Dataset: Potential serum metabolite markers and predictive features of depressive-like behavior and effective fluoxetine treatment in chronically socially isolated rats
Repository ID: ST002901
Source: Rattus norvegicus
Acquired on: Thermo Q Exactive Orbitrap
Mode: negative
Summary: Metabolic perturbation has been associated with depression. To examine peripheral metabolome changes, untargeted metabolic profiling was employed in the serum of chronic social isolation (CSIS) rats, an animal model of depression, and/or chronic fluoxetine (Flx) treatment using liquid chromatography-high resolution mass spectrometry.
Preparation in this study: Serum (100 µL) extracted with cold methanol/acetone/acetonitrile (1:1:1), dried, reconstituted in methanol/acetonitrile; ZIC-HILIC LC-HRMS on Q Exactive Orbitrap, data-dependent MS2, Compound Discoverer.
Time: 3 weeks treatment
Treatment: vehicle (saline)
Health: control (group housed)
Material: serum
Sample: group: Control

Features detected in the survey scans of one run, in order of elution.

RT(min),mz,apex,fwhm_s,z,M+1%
7.26,293.1757,7.4e4,46,1,21
7.26,195.0516,7.1e4,26,-,-
7.26,185.0229,3.1e4,10,-,-
7.26,255.0879,2.9e4,20,-,-
7.26,206.0675,2.7e4,26,-,-
7.26,256.0596,2.2e4,16,-,-
7.26,171.9479,2.0e4,33,-,-
7.26,798.5295,1.5e4,13,-,-
7.26,102.9499,1.0e4,26,-,-
7.26,161.0274,9.8e3,36,-,-
7.26,186.9152,9.3e3,30,-,-
7.26,139.0160,8.7e3,20,-,-
7.31,258.0079,5.3e5,13,-,-
7.31,310.0965,5.3e5,13,1,13
7.31,207.0515,3.4e5,63,1,9
7.31,94.9816,3.3e5,13,-,-
7.31,220.9842,3.3e5,16,2,18
7.31,119.0363,3.0e5,30,-,-
7.31,86.0002,2.6e5,60,-,-
7.31,249.0075,2.3e5,13,-,-
7.31,248.0801,2.1e5,16,2,27
7.31,118.9054,2.0e5,33,-,-
7.31,133.0155,1.9e5,39,1,5
7.31,497.1671,1.3e5,16,1,32
7.31,764.5242,1.2e5,33,-,-
7.31,316.1102,7.5e4,16,-,-
7.31,120.9025,7.4e4,224,-,-
7.31,373.0921,7.4e4,13,-,-
7.31,325.0929,5.9e4,10,-,-
7.31,190.0553,5.6e4,16,-,-
7.31,332.0445,5.2e4,13,-,-
7.31,160.8979,4.4e4,30,-,-
7.31,690.5075,3.5e4,13,-,-
7.31,175.0732,3.1e4,49,-,-
7.31,186.0463,3.0e4,30,-,-
7.31,243.0547,2.9e4,13,-,-
7.31,346.0730,2.8e4,13,-,-
7.31,269.9747,2.4e4,23,-,-
7.31,269.0877,2.2e4,23,-,-
7.31,266.0961,2.1e4,30,-,-
7.31,328.0885,2.0e4,16,-,-
7.31,343.1032,1.7e4,20,-,-
7.31,110.0261,1.5e4,33,-,-
7.31,79.9563,1.3e4,33,-,-
7.31,173.9635,1.0e4,23,-,-
7.31,240.9789,9.0e3,30,-,-
7.37,103.0411,5.2e5,40,-,-
7.37,264.0546,4.7e5,20,1,8
7.37,377.0700,3.9e5,13,1,20
7.37,132.8691,3.9e5,46,-,-
7.37,243.1714,2.9e5,13,-,-
7.37,91.0293,2.7e5,53,-,-
7.37,134.8663,2.6e5,66,-,-
7.37,228.0103,2.4e5,13,2,18
7.37,116.9085,2.3e5,43,-,-
7.37,197.8086,2.1e5,20,-,-
7.37,195.8115,1.7e5,20,-,-
7.37,187.0427,1.2e5,33,-,-
7.37,768.5551,1.2e5,10,1,53
7.37,457.0266,1.2e5,13,-,-
7.37,155.8753,1.2e5,26,-,-
7.37,215.0334,1.1e5,23,1,8
7.37,199.8057,1.1e5,16,-,-
7.37,136.8644,9.8e4,66,-,-
7.37,242.0520,9.2e4,26,-,-
7.37,290.0339,5.9e4,13,-,-
7.37,157.8730,5.4e4,26,-,-
7.37,89.0169,5.0e4,20,-,-
7.37,241.0726,3.8e4,13,-,-
7.37,248.9218,2.9e4,23,-,-
7.37,324.1125,2.6e4,23,-,-
7.37,115.0221,2.6e4,26,-,-
7.37,122.0009,2.4e4,70,-,-
7.37,201.8028,2.1e4,16,-,-
7.37,138.8614,2.0e4,63,-,-
7.37,159.8703,1.9e4,20,-,-
7.37,362.1025,1.7e4,16,-,-
7.37,153.0316,1.6e4,20,-,-
7.37,194.0829,1.5e4,66,-,-
7.37,146.9671,1.4e4,13,-,-
7.37,99.0462,1.3e4,46,-,-
7.37,168.8372,1.3e4,13,-,-
7.37,247.0631,1.2e4,26,-,-
7.37,160.0448,1.1e4,53,-,-
7.37,212.0418,9.4e3,26,-,-
7.42,231.9319,1.5e5,36,-,-
7.42,477.1216,1.4e5,13,-,-
7.42,164.0398,7.8e4,13,-,-
7.42,89.0025,7.8e4,40,-,-
7.42,330.0290,6.5e4,10,-,-
7.42,187.8618,5.8e4,20,-,-
7.42,200.9871,5.5e4,13,-,-
7.42,164.8370,4.7e4,20,-,-
7.42,322.0964,4.7e4,30,-,-
7.42,189.8589,3.8e4,20,-,-
7.42,157.0126,3.2e4,26,-,-
7.42,135.0311,3.1e4,46,-,-
7.42,257.8194,2.7e4,16,-,-
7.42,141.8691,2.7e4,16,-,-
7.42,255.8222,2.7e4,13,-,-
7.42,364.1073,2.7e4,26,-,-
7.42,718.5373,2.5e4,20,-,-
7.42,187.0983,1.5e4,26,-,-
7.42,115.0162,1.4e4,26,-,-
7.42,89.0074,1.3e4,46,-,-
7.42,277.0735,1.2e4,20,-,-
7.42,110.0625,1.1e4,13,-,-
7.42,161.0230,9.3e3,36,-,-
7.42,114.0257,8.9e3,23,-,-
7.48,205.9971,3.3e5,13,-,-
7.48,288.6195,1.1e5,16,2,34
7.48,71.0139,1.0e5,39,-,-
7.48,808.5125,5.5e4,20,-,-
7.48,522.3197,5.4e4,13,-,-
7.48,79.9571,5.2e4,13,-,-
7.48,127.0890,4.6e4,16,-,-
7.48,89.0152,4.2e4,49,-,-
7.48,217.0833,1.8e4,13,-,-
7.48,143.0361,1.6e4,82,-,-
7.48,144.9606,1.2e4,23,-,-
7.48,145.0881,1.1e4,43,-,-
7.53,166.0010,5.4e5,16,2,18
7.53,206.9769,5.1e5,16,2,20
7.53,333.0074,3.4e5,16,-,-
7.53,810.5296,3.4e5,13,1,47
7.53,252.0430,3.2e5,16,-,-
7.53,199.9974,2.2e5,16,-,-
7.53,75.0089,2.1e5,46,-,-
7.53,206.7896,1.8e5,10,-,-
7.53,204.7920,1.3e5,10,-,-
7.53,418.0271,1.1e5,16,-,-
7.53,287.6116,9.0e4,13,-,-
7.53,419.1348,8.5e4,13,-,-
7.53,89.0473,8.1e4,66,-,-
7.53,434.9460,7.7e4,13,-,-
7.53,253.0509,6.7e4,13,-,-
7.53,401.0004,6.2e4,13,-,-
7.53,321.0435,5.5e4,16,-,-
7.53,194.9975,4.1e4,13,-,-
7.53,481.2354,3.5e4,13,-,-
7.53,215.0025,3.3e4,23,-,-
7.53,132.0678,2.4e4,39,-,-
7.53,152.9950,2.3e4,13,-,-
7.53,204.0518,2.0e4,13,-,-
7.59,250.7389,5.5e5,20,-,-
7.59,285.7076,4.6e5,10,-,-
7.59,252.7367,4.0e5,20,-,-
7.59,287.7052,3.7e5,20,-,-
7.59,248.7410,2.9e5,10,-,-
7.59,283.7098,1.8e5,16,-,-
7.59,289.7027,1.3e5,20,-,-
7.59,294.0652,8.4e4,10,-,-
7.59,239.7607,8.2e4,20,-,-
7.59,144.0314,7.7e4,33,-,-
7.59,201.8224,7.5e4,26,-,-
7.59,254.7341,7.5e4,20,-,-
7.59,199.8243,7.2e4,23,-,-
7.59,78.9167,6.4e4,20,-,-
7.59,435.2529,6.2e4,16,-,-
7.59,228.9719,6.0e4,20,-,-
7.59,437.2673,4.7e4,20,-,-
7.59,152.9967,1.5e4,23,-,-
7.59,78.9571,1.3e4,30,-,-
7.64,252.0547,3.3e5,13,-,-
7.64,306.6780,1.6e5,20,1,10
7.64,409.2361,9.0e4,26,1,28
7.64,257.0781,7.7e4,10,-,-
7.64,184.9462,7.7e4,20,-,-
7.64,288.9750,7.6e4,20,-,-
7.64,251.0037,5.4e4,13,-,-
7.64,253.0018,3.7e4,13,-,-
7.64,100.0050,2.9e4,36,-,-
7.64,256.9967,2.6e4,13,-,-
7.64,254.9985,2.3e4,13,-,-
7.64,407.2205,2.2e4,16,-,-
7.69,537.1618,3.3e5,13,1,21
7.69,369.0825,2.9e5,13,-,-
7.69,513.1619,2.8e5,13,1,21
7.69,184.8236,2.6e5,13,-,-
7.69,304.6802,1.8e5,20,-,-
7.69,302.6820,1.6e5,20,-,-
7.69,290.6952,1.1e5,13,-,-
7.69,186.9441,8.2e4,20,-,-
7.69,392.0206,6.3e4,16,-,-
7.69,286.9771,6.0e4,20,-,-
7.69,80.9132,5.1e4,13,-,-
7.69,374.0642,2.9e4,13,-,-
7.69,301.7699,2.5e4,20,-,-
7.69,372.0665,2.1e4,13,-,-
7.69,74.1731,1.5e4,13,-,-
7.75,261.0073,5.4e5,13,-,-
7.75,389.6687,5.0e5,10,-,-
7.75,391.6666,5.0e5,10,-,-
7.75,182.8256,4.8e5,13,-,-
7.75,272.8242,4.0e5,10,-,-
7.75,126.9236,3.6e5,13,-,-
7.75,258.9821,3.2e5,23,1,9
7.75,124.9256,3.2e5,13,-,-
7.75,220.7672,3.0e5,23,-,-
7.75,180.8279,2.4e5,13,-,-
